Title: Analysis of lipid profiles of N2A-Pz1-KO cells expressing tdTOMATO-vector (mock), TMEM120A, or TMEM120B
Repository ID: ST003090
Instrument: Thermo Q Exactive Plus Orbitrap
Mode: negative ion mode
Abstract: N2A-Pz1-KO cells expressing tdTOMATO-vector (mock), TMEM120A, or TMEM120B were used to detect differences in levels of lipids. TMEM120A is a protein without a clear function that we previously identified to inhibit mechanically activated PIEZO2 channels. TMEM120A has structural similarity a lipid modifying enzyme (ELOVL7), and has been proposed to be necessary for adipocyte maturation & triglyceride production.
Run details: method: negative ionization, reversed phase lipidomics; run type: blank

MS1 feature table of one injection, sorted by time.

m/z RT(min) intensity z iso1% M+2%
489.9870 18.04 2.0e4 - - -
511.9715 18.04 1.9e4 - - -
238.9688 18.04 1.9e4 - - -
214.1893 18.04 1.8e4 - - -
239.0954 18.05 5.0e4 - - -
531.4686 18.05 2.6e4 - - -
285.9501 18.05 1.7e4 - - -
256.9782 18.06 3.0e4 - - -
379.2519 18.06 2.1e4 - - -
447.0344 18.06 1.8e4 - - -
627.9480 18.06 1.7e4 - - -
429.8768 18.07 2.3e4 - - -
212.9472 18.07 2.0e4 - - -
371.9049 18.07 1.9e4 - - -
239.1288 18.07 6.9e4 - - -
227.1289 18.07 2.1e4 - - -
383.0126 18.07 2.1e4 - - -
373.9914 18.07 1.8e4 - - -
214.1448 18.07 1.8e4 - - -
508.9971 18.07 1.8e4 - - -
397.1582 18.08 2.2e4 - - -
554.0067 18.08 2.0e4 - - -
503.2052 18.08 1.9e4 - - -
269.1756 18.08 1.8e4 - - -
314.0601 18.09 2.1e4 - - -
512.0606 18.09 2.0e4 - - -
201.1496 18.10 3.2e4 - - -
429.9687 18.10 2.9e4 - - -
375.9847 18.10 2.3e4 - - -
320.9015 18.10 2.2e4 - - -
286.0030 18.10 1.8e4 - - -
453.0194 18.10 1.7e4 - - -
367.9531 18.11 3.3e4 - - -
290.9845 18.11 2.1e4 - - -
649.9532 18.12 3.0e4 - - -
389.2694 18.12 2.8e4 - - -
257.9472 18.12 2.2e4 - - -
427.0470 18.12 2.1e4 - - -
484.9526 18.12 1.9e4 - - -
675.0649 18.13 2.0e4 - - -
